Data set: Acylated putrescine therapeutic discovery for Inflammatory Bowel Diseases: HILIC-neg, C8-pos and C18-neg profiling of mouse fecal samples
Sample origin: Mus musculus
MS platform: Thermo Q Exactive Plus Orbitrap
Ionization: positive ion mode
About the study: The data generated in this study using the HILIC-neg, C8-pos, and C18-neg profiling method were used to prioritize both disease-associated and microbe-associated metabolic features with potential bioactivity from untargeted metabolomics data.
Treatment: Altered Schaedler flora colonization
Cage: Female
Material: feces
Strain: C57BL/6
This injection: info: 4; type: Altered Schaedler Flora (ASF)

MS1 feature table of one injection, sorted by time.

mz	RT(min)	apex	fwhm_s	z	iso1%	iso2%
783.913	8.25	1.1e6	8	3	152	-
1071.793	8.25	5.8e5	8	-	-	-
862.296	8.25	5.0e5	8	-	-	-
640.224	8.26	1.1e6	7	-	-	-
802.535	8.26	9.6e5	5	-	-	-
847.286	8.26	5.2e5	7	3	122	-
547.400	8.26	1.4e6	4	1	33	-
592.694	8.26	1.3e6	8	2	45	-
769.238	8.26	1.3e6	9	1	56	-
635.464	8.26	1.0e6	4	-	-	-
544.913	8.26	9.1e5	8	-	-	-
592.444	8.26	8.2e5	8	2	104	-
581.939	8.26	7.7e5	8	-	-	-
285.242	8.26	3.4e5	6	-	-	-
724.488	8.26	1.1e6	6	1	39	-
766.535	8.26	1.0e6	4	1	45	-
630.509	8.26	8.7e5	3	1	47	13
650.980	8.26	7.8e5	5	2	95	-
569.381	8.26	5.7e5	5	1	37	-
651.231	8.27	1.1e6	8	-	-	-
640.726	8.27	5.2e5	6	-	-	-
678.543	8.27	5.0e5	4	1	40	-
862.631	8.27	4.0e5	8	-	-	-
746.470	8.27	3.1e5	6	-	-	-
639.973	8.28	8.1e5	7	2	110	-
570.932	8.28	7.0e5	8	-	-	-
707.570	8.29	1.1e6	5	1	42	-
847.955	8.29	5.5e5	7	-	-	-
830.569	8.29	4.5e5	7	-	-	-
581.688	8.29	1.1e6	8	2	47	-
769.907	8.29	1.1e6	9	1	9	-
934.646	8.29	1.0e6	3	1	52	18
790.535	8.29	8.1e5	3	1	46	-
778.536	8.30	1.3e6	10	-	-	-
536.504	8.30	3.4e5	4	-	-	-
832.945	8.30	7.7e5	8	3	88	-
451.412	8.30	4.6e5	3	-	-	-
629.218	8.30	1.2e6	9	2	42	-
512.446	8.30	4.9e5	4	1	43	-
687.504	8.30	3.9e5	4	1	43	-
698.761	8.30	3.7e5	8	-	-	-
629.469	8.31	9.8e5	7	-	-	-
699.012	8.31	3.9e5	7	-	-	-
758.560	8.31	1.4e6	5	-	-	-
779.539	8.31	6.2e5	5	-	-	-
687.754	8.32	5.3e5	7	-	-	-
571.183	8.32	3.4e5	8	-	-	-
581.436	8.32	1.6e6	8	1	34	-
570.430	8.32	7.4e5	8	-	-	-
550.417	8.32	5.9e5	3	-	-	-
848.290	8.32	3.5e5	8	-	-	-
754.896	8.33	1.8e6	10	3	70	-
628.967	8.33	8.0e5	8	1	38	-
889.529	8.33	4.3e5	4	-	-	-
549.409	8.33	3.5e5	5	-	-	-
618.211	8.34	1.4e6	8	1	8	-
570.681	8.34	9.8e5	8	-	-	-
617.960	8.34	9.2e5	9	-	-	-
817.935	8.34	7.5e5	7	-	-	-
551.424	8.34	6.9e5	11	1	51	-
872.539	8.34	6.4e5	3	1	46	30
676.998	8.34	5.5e5	7	-	-	-
688.006	8.34	4.1e5	9	-	-	-
822.523	8.34	6.7e5	5	-	-	-
832.611	8.34	6.5e5	9	-	-	-
738.542	8.34	6.3e5	4	-	-	-
677.249	8.34	3.7e5	5	-	-	-
818.270	8.35	1.2e6	7	1	17	-
839.513	8.35	5.0e5	4	1	43	-
606.954	8.35	9.5e5	7	-	-	-
607.706	8.35	5.3e5	8	-	-	-
808.573	8.35	4.2e5	4	-	-	-
823.528	8.35	4.0e5	4	-	-	-
739.546	8.35	3.4e5	4	-	-	-
690.507	8.36	1.8e6	4	1	52	13
559.925	8.36	9.4e5	8	-	-	-
676.748	8.36	7.8e5	6	-	-	-
878.575	8.36	7.3e5	5	1	50	19
601.519	8.36	5.1e5	5	1	43	-
676.497	8.36	4.8e5	6	-	-	-
666.243	8.36	3.9e5	9	-	-	-
410.762	8.36	3.8e5	3	-	-	-
803.929	8.36	1.0e6	8	-	-	-
803.260	8.36	9.7e5	8	1	52	-
618.462	8.36	8.1e5	9	-	-	-
818.604	8.36	7.7e5	9	-	-	-
560.176	8.36	5.7e5	6	-	-	-
665.490	8.37	7.0e5	5	2	102	-
618.713	8.37	5.1e5	8	-	-	-
786.574	8.37	3.5e5	6	1	40	-
559.424	8.37	1.1e6	9	1	21	-
654.484	8.37	7.6e5	7	2	94	-
881.310	8.37	3.7e5	7	3	128	-
754.563	8.38	1.4e6	10	1	46	-
803.594	8.38	1.4e6	8	-	-	-
740.889	8.38	1.2e6	8	-	-	-
607.204	8.38	1.2e6	9	-	-	-
654.735	8.38	9.5e5	7	-	-	-
665.741	8.38	8.5e5	6	-	-	-
789.588	8.38	5.9e5	7	-	-	-
568.493	8.38	5.6e5	5	-	-	-
596.699	8.38	4.8e5	6	-	-	-
818.938	8.38	4.6e5	8	-	-	-
556.473	8.38	3.4e5	3	-	-	-
564.536	8.38	3.4e5	3	1	41	-
586.519	8.38	3.3e5	4	1	45	-
1098.013	8.38	1.6e6	3	1	78	-
781.573	8.38	1.4e6	3	-	-	-
723.518	8.38	1.2e6	5	1	66	16
607.455	8.38	1.2e6	7	-	-	-
576.475	8.38	8.7e5	4	1	43	-
596.573	8.38	6.6e5	4	1	36	-
773.583	8.38	6.0e5	4	-	-	-
734.628	8.38	3.8e5	6	1	41	-
867.636	8.38	3.3e5	2	-	-	-
897.835	8.38	3.3e5	4	-	-	-
595.947	8.38	9.8e5	6	1	24	-
559.675	8.39	1.2e6	9	-	-	-
788.919	8.40	1.5e6	9	-	-	-
596.198	8.40	1.2e6	8	-	-	-
596.449	8.40	8.7e5	7	-	-	-
700.488	8.40	5.5e5	5	1	41	-
745.500	8.40	4.5e5	5	1	56	-
866.634	8.40	4.2e5	6	3	140	-
552.506	8.40	5.4e5	4	-	-	-
584.561	8.40	4.8e5	5	-	-	-
583.451	8.40	4.2e5	8	1	55	-
561.449	8.40	3.5e5	5	-	-	-
606.509	8.41	3.2e5	4	-	-	-
801.548	8.41	1.8e6	4	1	50	16
584.501	8.41	8.3e5	4	1	41	-
493.421	8.41	7.6e5	3	1	45	-
716.558	8.41	4.7e5	8	-	-	-
488.467	8.41	4.7e5	3	-	-	-
551.503	8.42	1.4e6	5	-	-	-
796.593	8.42	6.4e5	4	-	-	-
606.543	8.42	5.5e5	3	-	-	-
279.232	8.42	6.4e5	6	1	20	-
867.303	8.42	3.9e5	8	-	-	-
713.271	8.42	3.3e5	6	-	-	-
789.254	8.42	1.0e6	7	-	-	-
727.572	8.42	9.1e5	4	1	51	-
563.523	8.42	6.5e5	4	-	-	-
966.621	8.42	3.6e5	3	-	-	-
788.585	8.43	1.3e6	8	-	-	-
643.477	8.43	1.0e6	5	-	-	-
585.442	8.43	7.4e5	9	-	-	-
702.265	8.43	4.6e5	5	2	66	-
1032.892	8.43	3.1e5	3	-	-	-
773.909	8.43	1.3e6	8	3	132	-
643.728	8.43	1.2e6	8	2	44	-
739.532	8.43	6.6e5	3	-	-	-
960.662	8.43	3.6e5	4	1	42	-
1033.896	8.43	3.3e5	3	-	-	-
546.488	8.44	8.6e5	4	1	40	-
837.952	8.44	7.6e5	7	-	-	-
837.283	8.44	7.5e5	7	-	-	-
965.616	8.44	6.5e5	4	-	-	-
708.463	8.44	5.8e5	4	-	-	-
808.604	8.44	5.8e5	2	-	-	-
633.223	8.44	5.7e5	8	-	-	-
851.958	8.44	5.7e5	5	3	159	-
655.236	8.44	3.9e5	9	2	48	-
742.533	8.44	1.8e6	5	1	48	-
573.934	8.44	1.3e6	8	-	-	-
643.979	8.44	1.1e6	5	-	-	-
810.733	8.44	7.5e5	4	1	56	23
795.571	8.44	4.6e5	2	-	-	-
691.007	8.44	4.5e5	4	-	-	-
776.624	8.44	4.0e5	4	1	60	-
644.480	8.45	3.6e5	4	-	-	-
810.523	8.45	3.4e5	3	1	61	-
584.940	8.45	1.0e6	6	-	-	-
792.550	8.45	9.0e5	7	-	-	-
823.276	8.45	8.6e5	6	-	-	-
680.252	8.45	8.2e5	7	-	-	-
518.456	8.45	6.4e5	4	-	-	-
572.504	8.45	6.2e5	4	1	31	-
680.001	8.45	5.6e5	5	1	46	-
798.605	8.45	5.4e5	4	1	44	-
611.464	8.45	4.5e5	8	1	25	-
967.772	8.45	4.0e5	2	1	71	-
709.467	8.45	3.6e5	3	-	-	-
832.715	8.45	3.4e5	3	-	-	-
565.418	8.45	3.2e5	3	-	-	-
837.617	8.46	1.2e6	7	1	18	-
632.721	8.46	1.1e6	9	-	-	-
838.285	8.46	3.8e5	8	-	-	-
585.191	8.46	1.0e6	9	2	44	-
774.912	8.46	6.4e5	8	-	-	-
632.972	8.46	1.1e6	7	-	-	-
621.464	8.46	1.0e6	6	-	-	-
901.325	8.46	3.8e5	5	-	-	-
669.746	8.47	5.1e5	6	-	-	-
764.522	8.47	1.2e6	3	1	37	-
574.185	8.48	1.4e6	9	2	36	-
886.315	8.48	4.5e5	6	-	-	-
828.551	8.48	1.1e6	4	1	51	-
822.607	8.48	1.1e6	3	3	99	-
808.266	8.48	1.0e6	7	-	-	-
808.935	8.48	4.3e5	9	-	-	-
718.594	8.48	3.6e5	4	-	-	-
569.929	8.48	3.1e5	7	-	-	-
632.471	8.49	9.7e5	7	-	-	-
669.495	8.49	8.1e5	5	-	-	-
849.541	8.49	7.0e5	4	1	28	-
691.258	8.49	5.3e5	7	-	-	-
395.367	8.49	4.7e5	6	1	34	-
727.782	8.49	3.1e5	5	-	-	-
537.394	8.49	5.8e5	3	1	36	-
512.504	8.49	3.5e5	3	-	-	-
622.467	8.49	3.1e5	2	-	-	-
621.966	8.50	1.1e6	6	-	-	-
574.436	8.50	1.1e6	7	-	-	-
866.531	8.50	5.4e5	5	-	-	-
886.650	8.50	3.8e5	4	-	-	-
848.538	8.50	1.3e6	5	-	-	-
621.715	8.50	1.2e6	9	2	43	-
610.457	8.50	1.0e6	7	-	-	-
854.574	8.50	8.9e5	5	1	52	24
717.589	8.50	7.0e5	4	-	-	-
668.995	8.50	5.4e5	4	1	54	-
515.412	8.50	5.3e5	3	1	30	-
871.305	8.50	4.4e5	5	-	-	-
574.937	8.50	3.8e5	1	-	-	-
757.021	8.50	3.1e5	4	-	-	-
760.237	8.51	1.2e6	7	-	-	-
532.439	8.51	1.2e6	4	1	39	-
669.245	8.51	9.3e5	7	-	-	-
794.567	8.51	6.1e5	7	-	-	-
680.502	8.51	5.9e5	5	-	-	-
658.741	8.51	5.6e5	4	-	-	-
766.574	8.51	5.4e5	2	-	-	-
781.053	8.51	5.2e5	3	-	-	-
822.456	8.51	4.0e5	3	-	-	-
463.451	8.51	3.9e5	4	1	31	-
680.753	8.51	3.7e5	6	-	-	-
807.932	8.51	1.1e6	7	-	-	-
796.525	8.51	6.9e5	3	1	69	26
837.548	8.51	3.7e5	5	1	53	-
666.640	8.51	3.5e5	4	-	-	-
865.528	8.51	1.2e6	4	-	-	-
575.502	8.51	7.0e5	3	-	-	-
398.762	8.51	5.6e5	5	-	-	-
754.469	8.51	3.7e5	3	-	-	-
547.808	8.51	3.6e5	2	-	-	-
816.622	8.51	3.6e5	3	-	-	-
562.518	8.52	1.7e6	6	-	-	-
658.239	8.52	1.0e6	8	-	-	-
658.489	8.52	9.5e5	6	-	-	-
599.953	8.52	8.1e5	7	-	-	-
696.650	8.52	5.9e5	3	1	50	-
793.554	8.52	5.0e5	8	-	-	-
885.980	8.52	4.3e5	3	1	47	-
694.564	8.52	3.8e5	3	-	-	-
768.517	8.52	3.2e5	2	2	77	-
823.610	8.52	4.9e5	7	-	-	-
756.519	8.52	4.5e5	3	1	38	-
782.060	8.52	4.2e5	3	-	-	-
800.473	8.52	3.2e5	4	-	-	-
842.520	8.52	3.1e5	4	-	-	-
610.708	8.53	1.2e6	8	2	51	-
704.560	8.53	9.4e5	7	1	36	-
410.762	8.53	4.9e5	2	-	-	-
690.543	8.53	1.7e6	4	1	44	-
648.496	8.53	1.5e6	4	1	36	-
764.558	8.53	1.3e6	5	1	52	-
610.959	8.53	9.2e5	8	-	-	-
872.539	8.53	8.2e5	4	-	-	-
871.975	8.53	6.0e5	4	-	-	-
793.053	8.53	6.0e5	3	1	44	-
820.525	8.53	5.5e5	3	1	45	-
743.577	8.53	4.8e5	4	-	-	-
706.020	8.53	4.0e5	4	-	-	-
890.531	8.53	3.9e5	4	-	-	-
714.540	8.53	3.6e5	4	-	-	-
857.633	8.53	3.5e5	3	-	-	-
805.052	8.53	3.2e5	2	-	-	-
793.256	8.54	1.1e6	5	1	55	-
599.450	8.54	7.9e5	4	-	-	-
600.204	8.54	4.7e5	7	-	-	-
717.026	8.54	3.8e5	4	-	-	-
411.263	8.54	3.1e5	5	-	-	-
742.574	8.55	1.1e6	4	-	-	-
793.925	8.55	1.1e6	7	-	-	-
728.619	8.55	9.1e5	3	-	-	-
722.511	8.55	8.1e5	4	-	-	-
889.529	8.55	6.9e5	3	-	-	-
705.769	8.55	5.3e5	7	-	-	-
771.516	8.55	3.9e5	4	-	-	-
731.522	8.55	3.8e5	4	-	-	-
766.559	8.55	1.4e6	5	1	49	-
657.988	8.55	7.7e5	6	-	-	-
871.640	8.55	6.2e5	6	-	-	-
873.542	8.55	3.6e5	5	1	37	-
599.702	8.55	1.3e6	7	-	-	-
588.468	8.55	7.0e5	4	1	23	-
586.439	8.55	5.9e5	3	1	39	-
793.591	8.56	1.1e6	9	1	24	-
729.622	8.56	3.7e5	5	1	47	-
538.519	8.56	1.4e6	4	1	38	-
777.548	8.56	1.2e6	5	-	-	-
772.595	8.56	4.7e5	4	1	67	-
337.273	8.56	3.1e5	3	-	-	-
646.981	8.57	9.4e5	8	2	100	-
615.498	8.57	6.2e5	3	1	43	-
589.197	8.57	5.8e5	8	-	-	-
856.630	8.57	4.5e5	6	-	-	-
694.511	8.57	4.3e5	5	1	48	-
673.551	8.57	3.6e5	4	1	57	-
582.509	8.57	1.8e6	4	1	47	10
647.232	8.57	1.1e6	7	2	46	-
683.755	8.57	6.0e5	7	-	-	-
636.727	8.57	5.7e5	6	-	-	-
857.298	8.57	5.6e5	7	-	-	-
606.543	8.57	3.2e5	4	1	52	-
587.464	8.58	1.8e6	5	-	-	-
653.454	8.58	1.5e6	5	1	39	13
588.445	8.58	1.1e6	9	1	23	-
694.762	8.58	4.9e5	7	-	-	-
778.551	8.58	4.1e5	4	1	35	-
594.509	8.58	3.8e5	4	1	45	-
728.559	8.58	4.5e5	4	1	46	-
636.476	8.59	9.1e5	7	-	-	-
584.561	8.59	4.3e5	4	1	58	-
601.495	8.59	3.3e5	3	-	-	-
778.581	8.59	1.7e6	9	3	127	-
768.551	8.59	1.7e6	5	1	54	-
709.522	8.59	1.3e6	4	-	-	-
588.946	8.59	1.1e6	9	-	-	-
704.523	8.59	9.9e5	5	1	59	-
710.510	8.59	8.7e5	4	1	60	19
833.588	8.59	7.0e5	5	-	-	-
856.964	8.59	6.0e5	8	-	-	-
841.954	8.59	5.9e5	6	1	59	-
730.574	8.59	5.3e5	6	1	43	-
686.511	8.59	4.1e5	4	-	-	-
695.013	8.59	3.7e5	9	-	-	-
684.257	8.59	3.3e5	9	-	-	-
588.695	8.60	1.5e6	9	-	-	-
537.535	8.60	1.1e6	4	1	41	-
842.289	8.60	7.6e5	8	1	22	-
586.519	8.60	3.1e5	6	-	-	-
832.584	8.61	1.3e6	6	-	-	-
941.617	8.61	6.9e5	3	1	53	-
673.000	8.61	7.5e5	7	-	-	-
790.538	8.61	4.3e5	4	1	54	-
636.225	8.62	1.2e6	7	-	-	-
625.219	8.62	1.1e6	8	-	-	-
754.574	8.62	8.1e5	5	1	47	-
842.624	8.62	5.6e5	8	-	-	-
827.613	8.62	8.2e5	7	-	-	-
683.505	8.62	4.7e5	5	2	119	-
779.918	8.62	3.4e5	7	-	-	-
625.469	8.63	8.3e5	7	-	-	-
635.975	8.63	7.7e5	7	-	-	-
553.439	8.63	4.0e5	7	-	-	-
876.644	8.63	3.9e5	8	-	-	-
672.499	8.63	5.0e5	6	-	-	-
614.714	8.63	4.2e5	6	-	-	-
673.250	8.64	4.5e5	6	-	-	-
812.938	8.64	1.1e6	7	-	-	-
827.947	8.64	7.4e5	7	-	-	-
827.280	8.64	6.1e5	8	1	62	-
724.528	8.64	4.1e5	7	-	-	-
754.633	8.64	4.0e5	4	1	58	-
594.452	8.64	3.6e5	4	-	-	-
890.651	8.64	3.3e5	5	3	114	-
624.968	8.65	7.1e5	7	-	-	-
613.962	8.65	8.5e5	8	-	-	-
672.749	8.65	8.0e5	7	-	-	-
409.383	8.65	7.7e5	6	1	34	-
813.271	8.65	7.7e5	8	-	-	-
661.993	8.65	6.7e5	7	-	-	-
561.488	8.65	6.1e5	4	-	-	-
625.721	8.65	5.1e5	5	-	-	-
876.313	8.65	3.9e5	9	-	-	-
578.514	8.66	6.4e5	3	1	40	-
562.491	8.66	3.7e5	3	-	-	-
830.567	8.66	1.5e6	5	1	56	-
891.545	8.66	8.6e5	5	1	61	22
740.557	8.66	8.4e5	5	1	51	-
662.245	8.66	4.4e5	4	2	46	-
874.553	8.67	1.4e6	5	1	55	19
880.590	8.67	1.1e6	5	-	-	-
411.769	8.67	8.1e5	3	2	36	-
824.538	8.67	8.0e5	4	1	45	-
661.492	8.67	6.3e5	6	-	-	-
279.232	8.67	4.3e5	13	-	-	-
714.502	8.67	4.0e5	4	1	41	-
875.976	8.67	3.6e5	6	1	84	-
788.520	8.67	3.1e5	3	-	-	-
822.541	8.67	6.9e5	5	1	52	-
782.062	8.67	5.1e5	2	-	-	-
863.563	8.67	4.3e5	4	1	48	-
764.521	8.67	3.9e5	5	1	48	-
709.020	8.67	3.8e5	1	-	-	-
841.529	8.67	3.6e5	4	-	-	-
772.528	8.67	3.5e5	3	1	53	-
698.014	8.67	3.4e5	8	-	-	-
